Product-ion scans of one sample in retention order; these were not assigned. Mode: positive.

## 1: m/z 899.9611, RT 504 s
90.946 <45> / 158.941 <41> / 172.959 <212> / 240.952 <278> / 685.435 <98> / 854.595 <53> / 854.843 <109> / 855.088 <117> / 855.342 <57> / 899.959 <999>

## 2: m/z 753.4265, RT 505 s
88.081 <60> / 685.437 <999> / 686.440 <497> / 687.443 <105> / 688.441 <25> / 738.501 <21> / 738.757 <20> / 739.011 <23> / 749.758 <19> / 750.262 <18>

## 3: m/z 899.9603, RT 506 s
104.963 <48> / 172.959 <152> / 240.952 <276> / 685.437 <51> / 854.591 <78> / 854.846 <159> / 855.097 <170> / 855.341 <76> / 855.585 <47> / 899.962 <999>

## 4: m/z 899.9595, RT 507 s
158.943 <54> / 172.959 <164> / 240.952 <202> / 685.437 <68> / 854.597 <69> / 854.841 <116> / 855.099 <96> / 855.349 <93> / 855.593 <61> / 899.960 <999>

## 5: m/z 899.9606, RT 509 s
172.958 <215> / 240.952 <218> / 685.437 <52> / 854.594 <79> / 854.838 <120> / 855.092 <120> / 855.348 <72> / 855.592 <48> / 855.835 <49> / 899.961 <999>

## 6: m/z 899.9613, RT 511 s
172.959 <82> / 240.953 <155> / 612.416 <39> / 685.444 <48> / 854.598 <86> / 854.844 <151> / 855.093 <165> / 855.344 <86> / 855.589 <49> / 899.961 <999>

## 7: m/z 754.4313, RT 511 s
88.082 <39> / 685.439 <999> / 686.441 <311> / 687.444 <105> / 724.248 <36> / 724.490 <34> / 738.502 <52> / 738.759 <92> / 739.008 <84> / 739.256 <50>

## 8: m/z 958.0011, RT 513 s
409.265 <49> / 496.327 <56> / 525.349 <55> / 899.625 <312> / 899.963 <233> / 900.295 <282> / 900.633 <157> / 900.962 <71> / 956.409 <92> / 958.002 <999>

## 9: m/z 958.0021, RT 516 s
409.255 <49> / 496.331 <61> / 612.920 <52> / 899.631 <176> / 899.958 <368> / 900.293 <213> / 900.620 <99> / 900.967 <137> / 938.316 <49> / 958.000 <999>

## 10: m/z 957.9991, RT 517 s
438.279 <77> / 899.630 <247> / 899.959 <405> / 900.296 <251> / 900.629 <80> / 900.956 <99> / 901.296 <77> / 918.982 <57> / 938.984 <99> / 958.002 <999>

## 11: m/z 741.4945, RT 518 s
723.996 <348> / 724.247 <655> / 724.497 <446> / 724.747 <261> / 725.000 <139> / 738.506 <864> / 738.756 <999> / 739.007 <852> / 739.260 <616> / 739.506 <263>

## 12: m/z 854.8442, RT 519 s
415.926 <64> / 467.301 <62> / 724.494 <56> / 819.308 <62> / 841.326 <54> / 852.077 <69> / 852.333 <127> / 852.580 <116> / 852.832 <55> / 854.843 <999>

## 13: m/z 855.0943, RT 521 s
435.281 <81> / 808.305 <61> / 809.054 <58> / 815.555 <80> / 834.327 <60> / 852.080 <140> / 852.334 <151> / 852.575 <104> / 852.836 <76> / 855.093 <999>

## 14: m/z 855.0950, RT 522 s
467.298 <61> / 724.503 <58> / 808.295 <65> / 841.570 <59> / 851.586 <50> / 852.088 <54> / 852.322 <114> / 852.581 <62> / 852.830 <103> / 855.094 <999>

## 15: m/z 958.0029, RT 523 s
467.312 <56> / 525.354 <67> / 612.414 <70> / 899.630 <185> / 899.961 <373> / 900.293 <299> / 900.632 <136> / 938.323 <58> / 938.653 <60> / 958.002 <999>

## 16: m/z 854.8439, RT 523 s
473.980 <63> / 724.493 <75> / 757.518 <62> / 840.335 <72> / 852.072 <133> / 852.331 <116> / 852.577 <80> / 852.828 <213> / 853.087 <85> / 854.844 <999>

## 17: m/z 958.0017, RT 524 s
525.351 <61> / 612.416 <69> / 899.625 <280> / 899.959 <269> / 900.295 <236> / 900.632 <162> / 900.966 <80> / 938.322 <69> / 956.427 <61> / 958.001 <999>

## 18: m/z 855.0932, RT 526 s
435.279 <70> / 493.324 <66> / 816.065 <62> / 819.309 <77> / 851.844 <107> / 852.074 <96> / 852.328 <77> / 852.586 <96> / 853.590 <75> / 855.093 <999>

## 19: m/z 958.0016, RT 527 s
380.239 <53> / 496.327 <53> / 554.375 <89> / 899.628 <325> / 899.960 <262> / 900.292 <294> / 900.630 <171> / 934.657 <58> / 956.425 <57> / 958.005 <999>

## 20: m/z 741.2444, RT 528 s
723.996 <298> / 724.247 <389> / 724.501 <392> / 724.749 <251> / 724.996 <118> / 738.507 <632> / 738.757 <999> / 739.010 <924> / 739.260 <645> / 739.510 <299>

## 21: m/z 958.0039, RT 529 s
157.100 <53> / 612.412 <57> / 670.455 <48> / 899.629 <225> / 899.958 <274> / 900.293 <170> / 900.629 <128> / 933.974 <49> / 938.667 <60> / 958.003 <999>

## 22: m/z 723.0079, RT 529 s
554.371 <21> / 685.438 <999> / 686.443 <394> / 687.449 <34> / 705.982 <17> / 720.498 <31> / 720.751 <30> / 720.995 <28> / 721.244 <24> / 721.489 <21>

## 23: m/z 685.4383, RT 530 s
685.438 <999>

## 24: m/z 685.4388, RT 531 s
685.439 <999>

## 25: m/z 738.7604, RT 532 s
723.996 <321> / 724.248 <571> / 724.500 <393> / 724.750 <254> / 725.004 <82> / 735.254 <240> / 735.504 <235> / 735.759 <168> / 736.007 <85> / 738.758 <999>

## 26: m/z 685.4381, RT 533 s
685.438 <999>

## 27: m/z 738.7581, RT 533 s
723.998 <306> / 724.245 <450> / 724.499 <370> / 724.750 <202> / 725.000 <112> / 735.253 <194> / 735.507 <181> / 735.760 <169> / 736.004 <57> / 738.758 <999>

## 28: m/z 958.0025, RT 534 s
899.629 <211> / 899.961 <237> / 900.293 <217> / 900.624 <131> / 900.957 <51> / 933.976 <58> / 934.647 <64> / 938.989 <84> / 956.423 <91> / 958.003 <999>

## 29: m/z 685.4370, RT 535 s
685.436 <999>

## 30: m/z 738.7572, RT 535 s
723.997 <329> / 724.246 <447> / 724.496 <409> / 724.748 <274> / 724.998 <104> / 735.009 <70> / 735.254 <189> / 735.503 <186> / 735.749 <99> / 738.757 <999>

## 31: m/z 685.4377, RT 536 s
685.437 <999>

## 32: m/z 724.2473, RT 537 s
583.393 <17> / 685.437 <999> / 686.441 <417> / 687.445 <79> / 709.490 <16> / 709.739 <28> / 709.991 <21> / 720.744 <23> / 720.990 <24> / 724.247 <538>

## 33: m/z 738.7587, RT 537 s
723.997 <265> / 724.246 <379> / 724.497 <381> / 724.748 <183> / 725.002 <86> / 735.255 <161> / 735.506 <159> / 735.755 <101> / 736.002 <80> / 738.758 <999>

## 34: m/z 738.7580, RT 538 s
723.999 <334> / 724.247 <572> / 724.498 <486> / 724.748 <273> / 724.997 <95> / 735.254 <261> / 735.501 <162> / 735.757 <136> / 736.016 <81> / 738.756 <999>

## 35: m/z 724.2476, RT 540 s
583.391 <17> / 685.437 <999> / 686.441 <377> / 687.443 <76> / 706.229 <20> / 706.481 <25> / 709.736 <24> / 709.989 <24> / 721.243 <18> / 724.246 <623>

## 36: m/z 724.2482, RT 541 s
525.347 <18> / 685.439 <999> / 686.442 <405> / 687.444 <75> / 709.479 <20> / 709.985 <29> / 720.747 <32> / 720.997 <30> / 721.253 <23> / 724.249 <636>

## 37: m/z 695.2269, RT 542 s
104.965 <79> / 158.942 <62> / 228.976 <54> / 254.964 <81> / 389.243 <60> / 583.396 <56> / 612.914 <70> / 680.711 <145> / 681.219 <97> / 695.227 <999>

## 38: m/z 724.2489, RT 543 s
519.260 <24> / 685.439 <999> / 686.442 <389> / 687.442 <70> / 706.231 <24> / 706.483 <27> / 709.986 <33> / 720.993 <42> / 721.245 <28> / 724.249 <751>

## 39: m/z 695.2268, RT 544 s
104.963 <109> / 186.976 <126> / 228.967 <94> / 240.951 <146> / 254.968 <115> / 680.712 <140> / 680.969 <160> / 681.212 <132> / 693.467 <86> / 695.227 <999>

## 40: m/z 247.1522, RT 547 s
83.030 <90> / 107.032 <98> / 124.061 <999> / 125.064 <86> / 148.064 <159> / 165.092 <167> / 189.093 <49>

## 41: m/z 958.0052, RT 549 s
554.367 <59> / 612.919 <60> / 899.638 <128> / 899.952 <142> / 900.304 <119> / 900.622 <72> / 933.648 <65> / 934.314 <72> / 938.316 <59> / 958.005 <999>

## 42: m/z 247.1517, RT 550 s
105.000 <38> / 107.033 <131> / 124.061 <999> / 125.065 <75> / 148.064 <308> / 165.092 <97> / 189.095 <56>

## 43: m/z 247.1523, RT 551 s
66.003 <35> / 83.029 <63> / 107.032 <73> / 124.061 <999> / 125.061 <52> / 148.064 <303> / 165.092 <119> / 166.096 <24> / 166.988 <26>

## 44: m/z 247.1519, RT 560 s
65.999 <16> / 83.028 <35> / 107.033 <66> / 124.061 <999> / 125.064 <64> / 148.064 <255> / 149.066 <24> / 165.092 <115> / 189.094 <25>

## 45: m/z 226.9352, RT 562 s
64.944 <94> / 90.947 <999> / 107.034 <115> / 124.062 <219> / 148.063 <64> / 149.059 <53> / 158.941 <65>

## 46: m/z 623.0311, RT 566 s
331.944 <134> / 393.964 <270> / 413.971 <162> / 415.967 <158> / 455.982 <197> / 475.988 <261> / 477.986 <416> / 540.003 <999> / 558.016 <309> / 623.031 <774>

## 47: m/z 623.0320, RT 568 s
331.943 <123> / 393.964 <266> / 413.970 <166> / 415.966 <141> / 455.982 <187> / 475.989 <251> / 477.986 <344> / 540.004 <999> / 558.015 <349> / 623.032 <793>

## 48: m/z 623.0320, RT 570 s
331.945 <119> / 393.964 <228> / 413.969 <158> / 415.966 <142> / 455.982 <191> / 475.991 <245> / 477.985 <388> / 540.004 <999> / 558.014 <330> / 623.032 <703>

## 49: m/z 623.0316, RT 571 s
331.944 <134> / 393.963 <259> / 413.971 <177> / 415.966 <147> / 455.983 <209> / 475.990 <231> / 477.985 <394> / 540.004 <999> / 558.015 <342> / 623.031 <766>

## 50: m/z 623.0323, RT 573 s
331.944 <115> / 393.964 <228> / 413.970 <139> / 415.966 <117> / 455.982 <171> / 475.989 <223> / 477.985 <358> / 540.003 <999> / 558.015 <304> / 623.032 <736>

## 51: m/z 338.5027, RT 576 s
70.032 <237> / 84.050 <245> / 98.947 <407> / 110.044 <999> / 129.077 <335> / 147.089 <271> / 244.151 <566> / 256.950 <465> / 274.960 <382> / 292.973 <884>

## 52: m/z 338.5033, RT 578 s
70.032 <293> / 84.050 <209> / 98.946 <258> / 110.044 <999> / 120.054 <278> / 129.077 <301> / 244.151 <369> / 256.950 <310> / 274.961 <422> / 292.973 <585>

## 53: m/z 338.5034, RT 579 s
84.050 <235> / 98.946 <301> / 110.044 <999> / 129.077 <286> / 130.061 <240> / 217.117 <260> / 244.150 <490> / 256.950 <255> / 274.962 <410> / 292.974 <598>

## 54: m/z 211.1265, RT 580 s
70.032 <587> / 84.049 <159> / 93.016 <160> / 98.031 <450> / 110.044 <999> / 138.103 <328> / 150.948 <182> / 154.052 <459> / 156.054 <215> / 211.126 <338>

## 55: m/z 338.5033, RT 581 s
70.032 <219> / 98.946 <214> / 110.044 <999> / 129.077 <230> / 147.089 <183> / 244.150 <413> / 256.952 <174> / 266.147 <155> / 274.962 <218> / 292.974 <430>

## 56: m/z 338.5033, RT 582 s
84.049 <151> / 98.947 <220> / 110.044 <999> / 129.077 <193> / 147.089 <170> / 217.116 <142> / 244.150 <331> / 256.950 <155> / 274.962 <188> / 292.975 <319>

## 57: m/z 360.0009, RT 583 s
98.948 <195> / 110.043 <330> / 129.076 <224> / 136.052 <109> / 231.107 <117> / 252.956 <102> / 256.950 <490> / 274.962 <660> / 292.973 <999> / 317.049 <177>

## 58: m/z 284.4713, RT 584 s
70.032 <88> / 98.947 <88> / 110.044 <999> / 156.054 <367> / 162.081 <65> / 169.080 <72> / 211.101 <404> / 217.092 <69> / 228.129 <124> / 235.102 <244>

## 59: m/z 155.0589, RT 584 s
70.032 <273> / 70.925 <105> / 72.904 <999> / 82.033 <166> / 90.918 <296> / 98.945 <110> / 127.061 <149> / 132.933 <422> / 150.945 <416> / 155.059 <260>

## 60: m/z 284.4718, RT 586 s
70.032 <124> / 110.044 <999> / 111.049 <84> / 156.054 <392> / 162.081 <148> / 185.082 <71> / 207.106 <103> / 211.102 <479> / 228.130 <131> / 235.103 <296>

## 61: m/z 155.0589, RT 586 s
70.032 <144> / 70.925 <170> / 72.904 <999> / 82.035 <101> / 90.919 <236> / 98.031 <92> / 127.062 <173> / 132.933 <187> / 150.946 <161> / 155.059 <259>

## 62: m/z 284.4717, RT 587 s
70.032 <142> / 110.044 <999> / 152.047 <91> / 156.054 <465> / 162.081 <94> / 207.108 <104> / 211.101 <572> / 217.092 <89> / 228.129 <162> / 235.103 <305>

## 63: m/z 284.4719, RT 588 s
70.032 <119> / 110.044 <999> / 152.048 <111> / 156.054 <388> / 162.081 <90> / 169.079 <87> / 185.085 <95> / 211.102 <454> / 228.129 <86> / 235.104 <259>

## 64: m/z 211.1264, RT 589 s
70.032 <455> / 83.029 <217> / 93.015 <162> / 98.031 <244> / 110.044 <999> / 114.063 <194> / 138.102 <195> / 154.051 <277> / 156.054 <144> / 211.126 <196>

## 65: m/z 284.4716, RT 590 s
70.031 <131> / 110.043 <999> / 156.055 <446> / 162.080 <93> / 166.039 <86> / 207.106 <108> / 211.101 <489> / 217.090 <106> / 228.130 <150> / 235.102 <321>

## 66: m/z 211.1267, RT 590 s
70.032 <280> / 83.028 <185> / 86.066 <118> / 93.015 <137> / 98.031 <311> / 110.044 <999> / 138.103 <348> / 154.052 <402> / 156.055 <116> / 211.127 <274>

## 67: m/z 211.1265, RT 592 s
70.032 <454> / 83.029 <162> / 93.015 <288> / 98.030 <454> / 110.044 <999> / 138.104 <310> / 154.050 <329> / 156.054 <177> / 162.081 <130> / 211.125 <277>

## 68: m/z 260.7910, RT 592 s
98.947 <999> / 110.043 <546> / 111.050 <105> / 116.960 <328> / 130.976 <93> / 134.972 <182> / 156.053 <237> / 162.080 <113> / 176.987 <91> / 235.104 <188>

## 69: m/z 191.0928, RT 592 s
70.031 <63> / 82.949 <65> / 83.029 <95> / 98.946 <159> / 110.043 <483> / 130.977 <200> / 138.042 <999> / 148.990 <157> / 156.055 <123> / 167.001 <68>

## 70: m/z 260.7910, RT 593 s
70.031 <105> / 98.946 <999> / 110.044 <584> / 112.060 <70> / 116.959 <332> / 134.972 <207> / 156.054 <220> / 162.081 <145> / 194.999 <93> / 235.104 <137>

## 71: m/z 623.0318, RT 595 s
331.944 <139> / 393.963 <260> / 413.970 <166> / 415.967 <158> / 455.982 <238> / 475.990 <247> / 477.986 <421> / 540.004 <999> / 558.015 <343> / 623.032 <735>

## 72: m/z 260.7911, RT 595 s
98.946 <999> / 110.044 <470> / 116.958 <336> / 134.972 <238> / 152.986 <82> / 156.055 <252> / 158.975 <114> / 176.989 <76> / 207.107 <81> / 235.103 <182>

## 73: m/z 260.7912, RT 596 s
70.031 <130> / 83.030 <69> / 98.946 <999> / 110.044 <519> / 111.048 <75> / 116.959 <397> / 134.972 <156> / 156.054 <236> / 162.080 <122> / 235.103 <114>

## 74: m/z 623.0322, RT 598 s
331.945 <141> / 393.964 <280> / 413.971 <164> / 415.967 <148> / 455.983 <210> / 475.990 <250> / 477.986 <379> / 540.004 <999> / 558.015 <299> / 623.032 <673>

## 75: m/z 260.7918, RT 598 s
98.947 <999> / 110.044 <399> / 116.959 <376> / 134.972 <153> / 152.984 <109> / 156.056 <140> / 162.081 <144> / 176.986 <127> / 195.068 <92> / 235.105 <163>

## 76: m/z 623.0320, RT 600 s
331.944 <146> / 393.964 <271> / 413.971 <172> / 415.966 <138> / 455.983 <211> / 475.989 <229> / 477.986 <379> / 540.004 <999> / 558.015 <336> / 623.032 <725>

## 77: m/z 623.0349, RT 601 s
331.945 <129> / 393.965 <280> / 413.973 <189> / 415.970 <140> / 455.985 <209> / 475.992 <243> / 477.988 <408> / 540.006 <999> / 558.017 <352> / 623.034 <802>

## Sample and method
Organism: Paenibacillus
Acquired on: impact HD
Study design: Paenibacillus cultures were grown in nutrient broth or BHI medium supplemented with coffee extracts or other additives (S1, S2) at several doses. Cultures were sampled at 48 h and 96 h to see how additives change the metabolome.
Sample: time: 48 h; treatment: coffee extract; material: bacterial culture extract; medium: Nutrient Broth
Study: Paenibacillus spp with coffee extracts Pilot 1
